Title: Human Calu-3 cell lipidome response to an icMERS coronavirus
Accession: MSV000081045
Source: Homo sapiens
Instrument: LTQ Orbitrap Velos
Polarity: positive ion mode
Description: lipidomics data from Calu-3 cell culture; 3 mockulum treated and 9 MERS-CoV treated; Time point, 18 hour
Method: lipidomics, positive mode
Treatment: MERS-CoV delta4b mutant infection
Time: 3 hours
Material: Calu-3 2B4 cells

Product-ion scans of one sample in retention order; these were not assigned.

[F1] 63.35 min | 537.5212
strong (>30%): 225.1403 263.2233 281.2064 297.2636
medium (5-30%): 99.0422 112.9907 122.9910 126.9907 136.9972 141.0142 155.0750 169.0701 183.1649 239.1940 257.2226 519.5096 520.1473
weak (<5%): 151.0236 504.0898

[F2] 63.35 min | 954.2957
strong (>30%): 237.0790
medium (5-30%): 223.0634 238.0795 239.0756
weak (<5%): 163.0602

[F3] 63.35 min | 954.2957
strong (>30%): 905.2844
medium (5-30%): 237.0314 904.3796
weak (<5%): 238.0233 683.3291

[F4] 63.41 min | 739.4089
strong (>30%): 365.3139
medium (5-30%): 339.9740 347.3398 593.6695 614.6559 618.6807 619.6735 640.7985 641.6125 720.7504 721.7996 722.4237

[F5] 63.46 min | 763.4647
strong (>30%): 389.4206 407.4124
medium (5-30%): 184.0015 281.0349 282.0232 283.0139 284.0223 285.0173 322.0089 431.1121 432.0900 433.0904 505.1701 506.1658 507.1524 508.1564 621.6882 622.6921 639.7144 665.6619 745.8698 746.5190

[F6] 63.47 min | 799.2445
strong (>30%): 739.6771 740.6927
medium (5-30%): 184.0001 615.7382 657.7711 738.6837 755.6178 781.8334
weak (<5%): 658.7437 780.9115

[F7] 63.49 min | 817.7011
strong (>30%): 183.9906
medium (5-30%): 184.9589 185.9557 799.6967

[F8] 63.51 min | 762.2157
strong (>30%): 184.0730
medium (5-30%): 147.0653 149.0447 185.0767 221.0841 223.0803 281.0508 282.0513 283.0480 299.0609 300.0619 301.0588 341.0173 342.0175 343.0151 344.0154 357.0673 361.0259 417.0338 418.0345 419.0321 431.0864

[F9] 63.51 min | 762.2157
strong (>30%): 184.0363 281.0695 282.0607 283.0540 284.0524 431.1542 432.1332 433.1367 504.2162 505.1730 506.1844 507.1562 620.7058
medium (5-30%): 285.0475 299.0114 301.0503 343.0587 357.1208 417.0947 429.1586 430.1681 503.1793

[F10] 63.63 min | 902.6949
strong (>30%): 184.0230 761.7472 842.7348
medium (5-30%): 592.5401 719.7011 841.8200 843.7137 883.9262 884.9163

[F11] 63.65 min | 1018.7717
strong (>30%): 856.6979 959.2865 960.5742 1000.8958 1001.8179
medium (5-30%): 328.9255 387.9772 413.9299 497.5406 522.5681 676.7266 711.6009 804.7477 836.7708 837.7399 838.7976 896.0358 931.6042 958.2086 962.7939 983.7099 1000.2422

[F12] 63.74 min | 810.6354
strong (>30%): 474.4761 669.7748 751.6860
medium (5-30%): 337.3433 392.4015 418.4169 419.4479 446.4250 448.4587 449.4811 450.4701 472.4697 627.6851 630.7368 648.7889 750.7302 766.7164 792.7750
weak (<5%): 390.3831

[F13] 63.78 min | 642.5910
strong (>30%): 264.2690 278.2846 292.3019 309.2790 313.2990 355.2852 369.3015 383.3158 397.3298 624.6172
medium (5-30%): 95.8694 133.0872 164.8995 241.2628 262.9156 508.3900 534.6674 542.7663 615.3578 620.1603

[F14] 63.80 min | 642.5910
strong (>30%): 607.6498 624.6921 625.6111
medium (5-30%): 309.3353 312.3798 339.3941 340.3386 342.2743 343.3023 355.3544 369.3588 383.3211 397.2443 470.4399 509.5747 523.6997 537.6222 565.6351 582.4667 583.3818 584.5797 606.7945

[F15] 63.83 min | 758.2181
strong (>30%): 149.0448 184.0732 221.0842 281.0509 299.0613 339.2892 341.0174 355.0695 359.0283 367.3202 395.3514 415.0364 429.0881
medium (5-30%): 147.0656 207.0323 225.0428 239.0948 326.9651 344.9767 392.2917 420.3230 503.1061

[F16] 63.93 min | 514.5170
strong (>30%): 496.2660 497.4102 514.5115
medium (5-30%): 383.2610 440.3049 454.3188 455.2800 456.0773 498.4499
weak (<5%): 185.0862 255.1688 303.1681 308.2968 329.3710 341.2717 402.1531 427.3801 457.0715 459.4765 465.4535 470.4131 479.4824

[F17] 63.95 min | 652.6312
strong (>30%): 284.2941 634.6482
medium (5-30%): 266.2835 294.3148 302.3041 312.3256 340.3582 368.3882 616.6378

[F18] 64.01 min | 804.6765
strong (>30%): 184.0124
medium (5-30%): 184.9735 663.7043 680.7098

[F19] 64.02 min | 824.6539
strong (>30%): 146.9818 164.0083 184.0733 619.6019 661.6125 683.5941 765.5760
medium (5-30%): 120.9661 264.2686 620.6052 641.5848 642.5856 662.6156 684.5982 766.5788 781.5712 824.6517

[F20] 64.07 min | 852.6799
strong (>30%): 183.9963 711.7021 792.7005
medium (5-30%): 793.6703

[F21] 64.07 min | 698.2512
strong (>30%): 149.0447 221.0842 225.0426 281.0507 679.6778
medium (5-30%): 147.0654 167.0562 207.0322 239.0948 294.3153 295.1027 299.0610 311.2942 312.2999 313.3291 355.0702 369.1225 577.5191
weak (<5%): 209.0113 295.3177

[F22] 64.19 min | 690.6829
strong (>30%): 565.3996 579.4706 672.6796
medium (5-30%): 183.9957 453.3096 496.5785 549.6762 630.5736 631.6184 632.7632 671.8488 673.6469
weak (<5%): 439.3316 655.5582

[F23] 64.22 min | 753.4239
strong (>30%): 361.3947 379.4000
medium (5-30%): 340.0501 736.3319

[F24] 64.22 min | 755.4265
strong (>30%): 361.3749 379.3937 380.4237 381.4557 738.5440
medium (5-30%): 339.9977 341.0499 342.0621 362.4154 737.9033
weak (<5%): 736.9168

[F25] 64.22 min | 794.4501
strong (>30%): 184.0731
medium (5-30%): 120.9659 146.9817 164.0082 735.5292 751.5595

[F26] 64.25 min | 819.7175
strong (>30%): 183.9692
medium (5-30%): 184.9712 185.9801 801.7824

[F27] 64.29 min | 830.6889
strong (>30%): 183.9674
medium (5-30%): 184.9648 185.9563 771.5773 787.5881
weak (<5%): 689.6848

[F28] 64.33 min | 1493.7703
strong (>30%): 891.5492 898.6395 1476.1957
medium (5-30%): 601.6058 603.8943 646.6270 678.6005 775.3912 848.4636 860.6821 869.5630 870.6056 871.5988 873.5718 875.3850 877.7604 895.6027 901.6923 921.5636 922.1761 1143.1233 1433.9280

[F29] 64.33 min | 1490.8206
strong (>30%): 874.4851 1472.9038
medium (5-30%): 793.6970 800.8893 875.7856 880.6318 899.5070 909.8785 1060.0011 1080.1864 1177.2347 1187.5526 1213.0493 1235.3002 1319.0573 1358.9877 1429.2374 1431.1396 1444.9315
weak (<5%): 813.5458 1210.6688

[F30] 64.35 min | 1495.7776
strong (>30%): 847.6812 871.5446 873.6833 892.7487 893.5587 897.6495 1436.4369 1453.9399 1478.2487 1488.5134
medium (5-30%): 623.4451 644.5571 714.8636 803.8899 848.7664 876.6780 878.6859 891.7603 895.4733 923.5553 1143.6288 1364.0430

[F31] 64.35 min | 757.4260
strong (>30%): 342.1231 380.4506 382.4700 573.5519 697.6683 698.6621 739.8790 740.5732
medium (5-30%): 183.9861 195.1294 343.1541 392.3044 423.7336 483.6672 574.7723 580.6707 627.9346 673.7589 697.0031 711.8262 738.0092 738.8732

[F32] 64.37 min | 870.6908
strong (>30%): 183.9870
medium (5-30%): 810.7394 811.6880 827.6492
weak (<5%): 685.6748

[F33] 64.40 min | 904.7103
strong (>30%): 183.9908
medium (5-30%): 592.4971 763.7707 843.7012 844.7119 845.7510 886.8509 887.8728
weak (<5%): 822.7533 885.9029

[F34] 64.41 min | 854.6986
strong (>30%): 183.9669 713.7172
medium (5-30%): 712.8334 795.6841
weak (<5%): 711.7194 794.6910

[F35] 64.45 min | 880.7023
strong (>30%): 184.0733 880.7106
medium (5-30%): 185.0770
weak (<5%): 186.0778 717.6557

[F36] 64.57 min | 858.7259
strong (>30%): 815.6633 840.8905
medium (5-30%): 184.0279 474.3742 496.4975 659.6002 673.6464 717.7800 735.7216 771.5676 798.6672 799.6899 816.7953 840.2106 841.7944
weak (<5%): 385.3748 480.0455

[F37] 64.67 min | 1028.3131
strong (>30%): 237.0791
medium (5-30%): 238.0797 239.0755 311.0976
weak (<5%): 163.0604

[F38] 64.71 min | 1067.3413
strong (>30%): 1007.8463 1008.9052 1012.7365 1050.0631 1050.9725
medium (5-30%): 389.1079 390.1283 450.0217 613.5894 619.6558 635.6355 759.7672 824.7438 945.8223 983.7919 1006.4694 1009.6525 1010.8838 1011.9351 1013.9697 1022.5895 1033.0763

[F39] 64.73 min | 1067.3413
strong (>30%): 1007.7453 1011.6692 1049.0240 1050.1029
medium (5-30%): 459.5410 460.4296 461.2002 635.5667 757.5966 759.6688 760.5876 782.8366 927.8984 944.7222 952.0098 955.6239 982.9014 993.9416 1006.2317 1008.9883 1025.1332 1031.2560

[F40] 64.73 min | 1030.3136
strong (>30%): 237.0792 238.0796 239.0755
medium (5-30%): 223.0627 240.0758
weak (<5%): 311.0980

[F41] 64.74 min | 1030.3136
strong (>30%): 980.7298 981.3491
medium (5-30%): 237.0080
weak (<5%): 238.9983

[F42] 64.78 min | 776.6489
strong (>30%): 183.9602
medium (5-30%): 392.2869 577.5569 591.5702 635.6235 758.6891

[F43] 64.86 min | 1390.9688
strong (>30%): 686.5422 727.4921 728.6080 817.5269 845.3894 1306.3956 1331.2405 1373.1537
medium (5-30%): 685.6634 825.6376 839.1174 843.9167 853.6117 870.8135 871.6448 1197.4497 1229.2778 1246.0873 1302.2361 1333.0908 1345.5342 1372.2457

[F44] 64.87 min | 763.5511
strong (>30%): 184.0730
medium (5-30%): 100.1117 185.0767 186.0774

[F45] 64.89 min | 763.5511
strong (>30%): 183.9814 578.5924 622.6914 745.7219
medium (5-30%): 184.9576 185.9977 393.4346 394.3161 395.3724 407.3661 423.4355 617.6122 621.6803 639.6735 663.6226 664.4954 665.6989 667.3318 702.9091 703.6685 744.8238 747.6220

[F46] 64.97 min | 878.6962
strong (>30%): 183.9714 737.7346 818.6962 819.7070
medium (5-30%): 817.6985
weak (<5%): 834.7032

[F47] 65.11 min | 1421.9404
strong (>30%): 274.9689 575.5029
medium (5-30%): 95.0852 256.9586 547.4713 573.4872 601.5186
weak (<5%): 176.9923 237.2209

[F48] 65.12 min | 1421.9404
strong (>30%): 573.5857 575.5869 821.5648 847.6205 849.5527 875.5664
medium (5-30%): 547.5653 601.6196 823.5917 829.5508 847.0109 873.5713
weak (<5%): 831.5739

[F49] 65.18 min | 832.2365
strong (>30%): 221.0843 281.0509 355.0695
medium (5-30%): 147.0655 149.0448 207.0321 225.0427 239.0950 266.9989 285.0095 299.0613 326.9655 341.0175 344.9762 359.0283 400.9841 415.0365 429.0881

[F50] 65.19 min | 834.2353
strong (>30%): 149.0448 221.0843 281.0511 299.0614 355.0696 356.0703 357.0674
medium (5-30%): 147.0656 222.0849 223.0806 225.0430 239.0950 282.0515 283.0482 285.0095 300.0620 301.0589 341.0174 343.0156 359.0281 415.0364 417.0344

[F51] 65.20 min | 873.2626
strong (>30%): 599.6403 687.8899 813.6627 814.7870 855.0403 855.8582
medium (5-30%): 184.1968 185.0877 186.1245 493.5148 505.3787 548.4107 575.6108 590.7463 688.7733 772.6128 784.9053 788.5947 798.9313 812.2113 829.6209 830.7596

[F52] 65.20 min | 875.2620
strong (>30%): 601.6546 689.7227 690.6827 815.6586 816.6669
medium (5-30%): 600.6551 691.6657 733.6906 734.7385 751.6165 752.6811 815.0167 831.9713 832.8564 839.8198 857.1813 858.0354
weak (<5%): 626.6729 692.8270 803.9911

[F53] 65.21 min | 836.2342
strong (>30%): 149.0448 221.0841 223.0807 281.0511 283.0479 355.0695 356.0702 357.0674 358.0682
medium (5-30%): 147.0655 222.0845 225.0429 282.0515 285.0096 287.0065 299.0612 300.0621 301.0587 343.0147 359.0636 361.0260 417.0338

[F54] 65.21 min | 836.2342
strong (>30%): 355.1036 356.1197 357.0948 358.0842
medium (5-30%): 266.9855 268.9882 281.1371 282.0720 283.0623 284.0570 285.0256 343.0585 359.1033 431.1024 432.1392 433.2299 505.1689 506.2289 507.1750 792.6537 793.7003 818.8185

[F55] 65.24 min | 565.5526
strong (>30%): 169.0632 183.0780 253.1953 291.2809 297.2532 309.2367
medium (5-30%): 113.0301 122.9984 126.9857 141.0564 151.0446 155.0826 197.1374 211.2587 239.2810 257.2221 281.2299 325.3829 537.7187 547.5172 548.3998
weak (<5%): 125.0403

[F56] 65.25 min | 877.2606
strong (>30%): 184.0730
medium (5-30%): 146.9818 671.6306 693.6127 817.6072 818.6113
weak (<5%): 694.6119

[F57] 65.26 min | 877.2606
strong (>30%): 817.7287 818.7296
medium (5-30%): 184.1132 735.8074
weak (<5%): 833.7766

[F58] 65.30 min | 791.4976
strong (>30%): 417.4382 435.4006 606.6064
medium (5-30%): 183.9387 321.9382 605.6333 645.6270 649.6942 650.6601 667.6454 773.8028 774.4857
weak (<5%): 693.7509

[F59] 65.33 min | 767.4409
strong (>30%): 375.3452 393.3777 669.6562 707.5828
medium (5-30%): 183.9488 339.9618 620.7330 626.6606 642.7560 646.7828 647.7148 668.6693 708.6754 723.6425 748.7609 749.7142 750.5007
weak (<5%): 625.6855 685.6082

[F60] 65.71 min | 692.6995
strong (>30%): 634.6899 674.6475 675.6136
medium (5-30%): 184.0159 309.3009 577.5685 593.6776 632.5579 657.7274
weak (<5%): 375.3980 511.5132 551.4960 566.2935 656.6651 676.6352
